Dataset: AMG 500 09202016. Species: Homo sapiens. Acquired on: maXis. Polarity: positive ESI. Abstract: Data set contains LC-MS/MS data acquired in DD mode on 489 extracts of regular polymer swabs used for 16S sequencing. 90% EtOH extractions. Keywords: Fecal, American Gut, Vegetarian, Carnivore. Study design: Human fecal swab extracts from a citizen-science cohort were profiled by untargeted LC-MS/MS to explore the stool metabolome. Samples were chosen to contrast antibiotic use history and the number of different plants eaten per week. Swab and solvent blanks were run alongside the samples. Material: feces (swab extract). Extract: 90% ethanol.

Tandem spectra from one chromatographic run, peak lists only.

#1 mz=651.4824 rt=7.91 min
651.4817 (100), 649.5634 (2), 649.4720 (2), 648.4880 (2), 637.5218 (3), 637.4994 (2), 550.4888 (3), 413.3009 (6), 395.2934 (4), 369.2223 (2), 330.2636 (2), 326.2780 (4), 308.2565 (14), 280.2722 (3), 251.2350 (3), 233.2252 (3), 145.0596 (3), 116.0350 (2), 109.1029 (3), 106.0514 (5), 97.0994 (2), 88.0411 (2)

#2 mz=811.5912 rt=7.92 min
811.5916 (100), 809.6513 (10), 808.6534 (16), 807.6393 (3), 794.6877 (1), 653.5817 (1), 652.5926 (1), 639.4445 (1), 529.3434 (1), 312.2924 (1), 311.2922 (2), 310.2828 (3), 309.2778 (4), 264.2685 (1), 255.2336 (1), 252.2640 (1), 231.1583 (1), 227.1964 (1), 200.1751 (2), 199.1715 (6), 171.1373 (2), 95.0851 (2)

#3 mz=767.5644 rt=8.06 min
767.5665 (100), 765.6270 (5), 764.6205 (11), 763.5955 (1), 595.4182 (1), 485.3142 (1), 426.3206 (1), 396.3918 (2), 395.3903 (4), 311.2985 (3), 309.2824 (2), 255.2313 (3), 227.1955 (2), 205.0855 (1), 200.1689 (1), 199.1805 (1), 177.1582 (1), 171.1347 (2), 164.9639 (1), 133.0849 (2), 117.0950 (1), 91.0528 (1)

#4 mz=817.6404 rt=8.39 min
815.6116 (9), 814.6126 (28), 813.6081 (33), 310.2820 (17), 309.2787 (81), 228.2038 (12), 227.2010 (100)

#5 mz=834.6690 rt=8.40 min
834.6690 (52), 311.2863 (3), 310.2831 (14), 309.2789 (82), 229.2059 (5), 228.2027 (12), 227.2002 (100)

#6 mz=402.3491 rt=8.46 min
402.3495 (100), 192.1135 (1), 191.1045 (4), 178.0952 (2), 177.0907 (28), 163.0737 (3), 162.0673 (2), 159.0809 (3), 150.0694 (3), 149.1297 (2), 149.0968 (3), 149.0583 (2), 145.0620 (1), 138.0661 (14), 137.0591 (42), 136.0524 (13), 123.0418 (2), 121.0675 (3), 109.0645 (2), 108.0563 (3), 97.9567 (2), 96.0192 (1)

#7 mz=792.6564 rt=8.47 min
792.6577 (100), 790.6464 (6), 789.5422 (1), 513.3421 (1), 310.2808 (1), 309.2791 (8), 285.2690 (1), 284.2651 (1), 283.2654 (15), 273.2592 (1), 256.2335 (2), 255.2321 (7), 229.2161 (1), 228.2030 (3), 227.2000 (25), 99.0789 (1), 83.0865 (1)

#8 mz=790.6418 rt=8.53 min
790.6429 (43), 359.2838 (2), 311.2882 (3), 310.2817 (14), 309.2787 (85), 255.2302 (3), 228.2031 (16), 227.2004 (100), 81.0686 (2)

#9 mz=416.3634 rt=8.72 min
416.3647 (100), 341.2822 (2), 219.1387 (3), 205.1243 (3), 191.1065 (27), 177.0906 (11), 164.0818 (4), 163.1444 (3), 163.0802 (3), 159.0763 (2), 152.0798 (20), 151.0753 (97), 150.0671 (18), 149.0981 (3), 137.0634 (3), 129.0672 (5), 123.0816 (9), 122.0706 (6), 121.0669 (4), 95.0861 (2), 84.0888 (3), 76.0387 (3)

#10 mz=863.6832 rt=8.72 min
313.3020 (2), 312.2982 (19), 311.2937 (87), 284.2670 (4), 283.2645 (19), 256.2358 (4), 255.2310 (21), 229.2088 (2), 228.2027 (13), 227.2004 (100)

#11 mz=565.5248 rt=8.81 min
547.5274 (9), 546.5243 (30), 528.5168 (4), 312.2969 (7), 311.2946 (24), 283.2643 (10), 282.2794 (12), 265.2682 (17), 264.2697 (100), 262.2531 (6), 252.2690 (10), 247.2412 (8), 237.2229 (6), 219.2114 (5), 149.1326 (4), 135.1170 (4), 121.1018 (7), 107.0868 (3), 97.1017 (6), 95.0848 (4), 83.0850 (4), 82.0650 (3)

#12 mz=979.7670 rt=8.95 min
312.2969 (3), 311.2944 (18), 284.2668 (17), 283.2621 (100), 256.2352 (3), 255.2302 (15)

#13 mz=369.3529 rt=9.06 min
369.3539 (100), 243.2107 (9), 233.2240 (8), 203.1750 (8), 189.1641 (11), 175.1483 (7), 161.1326 (21), 149.1330 (19), 147.1166 (22), 137.1294 (6), 135.1166 (16), 133.1024 (14), 121.1013 (7), 119.0836 (7), 111.1178 (8), 109.1003 (29), 107.0863 (9), 97.1014 (9), 95.0868 (15), 93.0708 (12), 81.0701 (15), 79.0548 (6)

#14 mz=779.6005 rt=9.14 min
779.6005 (100), 777.6583 (9), 777.5413 (1), 776.6622 (23), 775.6477 (1), 775.5518 (1), 693.9788 (1), 497.3501 (2), 312.2979 (1), 311.2927 (2), 310.2850 (2), 309.2727 (2), 283.2600 (1), 257.2374 (1), 256.2320 (1), 255.2305 (3), 228.2006 (1), 228.1643 (1), 227.1995 (3), 223.1955 (1), 151.0774 (1), 121.1012 (1)

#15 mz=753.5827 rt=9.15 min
753.5839 (100), 750.6310 (2), 749.6255 (2), 497.3512 (1), 311.2932 (1), 309.2751 (2), 283.2606 (1), 255.2273 (1), 228.2058 (1), 227.1999 (1)

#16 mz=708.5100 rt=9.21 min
708.5089 (14), 666.4629 (4), 665.4620 (9), 664.4543 (43), 663.4526 (100), 608.3953 (8), 607.3885 (21), 552.3331 (7), 551.3278 (23), 497.2660 (6), 496.2674 (31), 495.2638 (80), 441.2057 (3), 440.2075 (14), 439.2026 (40), 384.1451 (5), 383.1416 (19), 328.0801 (6), 327.0772 (34), 251.0452 (16), 147.1172 (3)

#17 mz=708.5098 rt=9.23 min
708.5114 (15), 665.4617 (7), 664.4584 (39), 663.4529 (100), 608.3972 (7), 607.3897 (17), 552.3300 (9), 551.3292 (16), 497.2694 (2), 496.2675 (21), 495.2653 (63), 440.2057 (6), 439.2040 (33), 384.1406 (4), 383.1400 (16), 363.1728 (2), 328.0797 (5), 327.0785 (31), 307.1058 (2), 251.0475 (8), 233.0350 (2), 147.1164 (2)

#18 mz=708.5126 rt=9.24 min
708.5103 (15), 666.4697 (3), 665.4586 (8), 664.4558 (42), 664.1478 (3), 663.4538 (100), 608.3931 (6), 607.3853 (25), 552.3367 (3), 551.3289 (16), 497.2785 (5), 496.2666 (22), 495.2662 (73), 441.2127 (3), 440.2069 (12), 439.2046 (50), 384.1393 (7), 383.1411 (16), 328.0829 (3), 327.0781 (33), 251.0471 (4), 123.1142 (3)

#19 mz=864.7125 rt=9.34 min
864.7114 (34), 313.3000 (3), 312.2896 (4), 311.2944 (20), 285.2647 (4), 284.2661 (8), 283.2622 (100), 256.2328 (2), 255.2316 (10), 227.2023 (3), 109.0992 (3)

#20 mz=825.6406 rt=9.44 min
825.6409 (100), 822.7029 (1), 821.6915 (1), 284.2676 (2), 283.2617 (3)

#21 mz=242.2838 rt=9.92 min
242.2818 (100), 224.2154 (15)

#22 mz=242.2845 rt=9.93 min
242.2869 (100), 198.2206 (9), 162.1006 (5)

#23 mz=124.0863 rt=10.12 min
124.0862 (100), 123.9606 (3), 123.0877 (12)

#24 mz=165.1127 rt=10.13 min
165.1113 (100), 148.0865 (26), 142.9699 (15), 124.0861 (7), 107.0626 (26), 85.0653 (11), 83.0556 (10), 79.0543 (13)

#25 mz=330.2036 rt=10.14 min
328.2475 (9), 313.1714 (9), 308.8961 (59), 281.8535 (16), 281.2105 (14), 248.1346 (7), 230.1424 (10), 207.1222 (100), 205.0663 (10), 200.8923 (11), 196.8624 (8), 189.1158 (5), 166.1103 (16), 165.1096 (52), 148.0863 (13), 140.0676 (9), 124.0878 (60), 124.0549 (15), 107.0580 (12), 105.0432 (9), 97.1021 (15)

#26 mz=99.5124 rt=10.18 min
98.0073 (28), 97.0097 (100), 96.0091 (10), 93.9594 (4), 92.9520 (5), 89.0015 (7), 88.0058 (12)

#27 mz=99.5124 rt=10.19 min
98.0062 (8), 97.0622 (2), 97.0308 (3), 97.0092 (100), 96.0088 (8), 92.9464 (2), 88.0047 (14), 87.0045 (14)

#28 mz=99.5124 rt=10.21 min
98.0082 (8), 97.0088 (100), 96.9799 (4), 96.0094 (33), 90.9457 (2), 88.0052 (29), 87.0182 (7), 87.0039 (8), 86.8682 (5)

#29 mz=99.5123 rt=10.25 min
97.9428 (2), 97.0100 (62), 96.0098 (100), 88.0204 (8), 88.0033 (11), 87.0040 (72), 78.9992 (4), 77.9998 (4), 75.9206 (4)

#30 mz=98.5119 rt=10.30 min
97.0071 (15), 96.0099 (74), 90.9475 (19), 87.0031 (100)

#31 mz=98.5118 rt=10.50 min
96.0087 (100), 95.0129 (33), 87.0614 (14), 87.0028 (61), 86.0047 (9)

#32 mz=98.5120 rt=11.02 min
96.0084 (100), 95.0139 (14), 90.9489 (11), 87.0033 (80), 86.0006 (5)

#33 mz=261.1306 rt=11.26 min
261.1312 (100), 226.8824 (16), 216.1526 (11), 214.9288 (13), 210.8903 (12), 208.8712 (8), 203.0531 (12), 186.9354 (13), 177.9774 (16), 156.9696 (8), 124.0862 (16)

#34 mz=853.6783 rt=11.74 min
853.6745 (100), 851.6365 (1), 851.4529 (1), 850.7256 (2), 849.7166 (2), 809.0034 (1), 808.0010 (2), 573.2324 (1), 570.3993 (1), 569.4053 (1), 359.3751 (1), 313.2988 (1), 312.2947 (5), 311.2941 (6), 309.2688 (1), 299.9255 (1), 289.2230 (1), 284.2658 (5), 283.2630 (7), 212.9122 (1)

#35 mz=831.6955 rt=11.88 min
668.6546 (2), 312.2964 (18), 311.2941 (87), 284.2664 (18), 283.2625 (100)

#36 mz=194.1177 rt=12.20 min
194.1203 (100), 144.9836 (10), 135.0419 (39), 107.0490 (11)

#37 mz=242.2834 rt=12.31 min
242.2844 (100), 85.0992 (12)

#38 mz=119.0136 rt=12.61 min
118.9674 (13), 118.0860 (100), 117.9771 (5), 117.9568 (15), 117.9339 (8)

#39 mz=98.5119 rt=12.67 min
97.0099 (77), 96.0753 (8), 96.0094 (53), 95.0113 (24), 90.9462 (23), 87.0644 (9), 87.0036 (100)

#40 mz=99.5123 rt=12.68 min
97.9983 (21), 97.0086 (62), 96.0093 (100), 87.0044 (84)

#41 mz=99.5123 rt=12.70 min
98.0052 (10), 97.0441 (6), 97.0090 (100), 96.0087 (95), 92.9459 (5), 88.9863 (8), 88.0022 (25), 87.0034 (83), 85.8715 (7), 74.9368 (4)

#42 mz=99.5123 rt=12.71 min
98.0086 (6), 97.0665 (10), 97.0103 (100), 96.0096 (65), 95.9116 (9), 92.9504 (8), 90.9449 (6), 89.0019 (9), 88.0035 (63), 87.1122 (12), 87.0052 (73), 78.9999 (7)

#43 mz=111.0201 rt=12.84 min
111.0177 (7), 108.9573 (8), 108.0195 (8), 106.0143 (34), 105.0148 (24), 100.0142 (22), 99.0122 (52), 96.0093 (74), 88.0088 (14), 87.0037 (100)
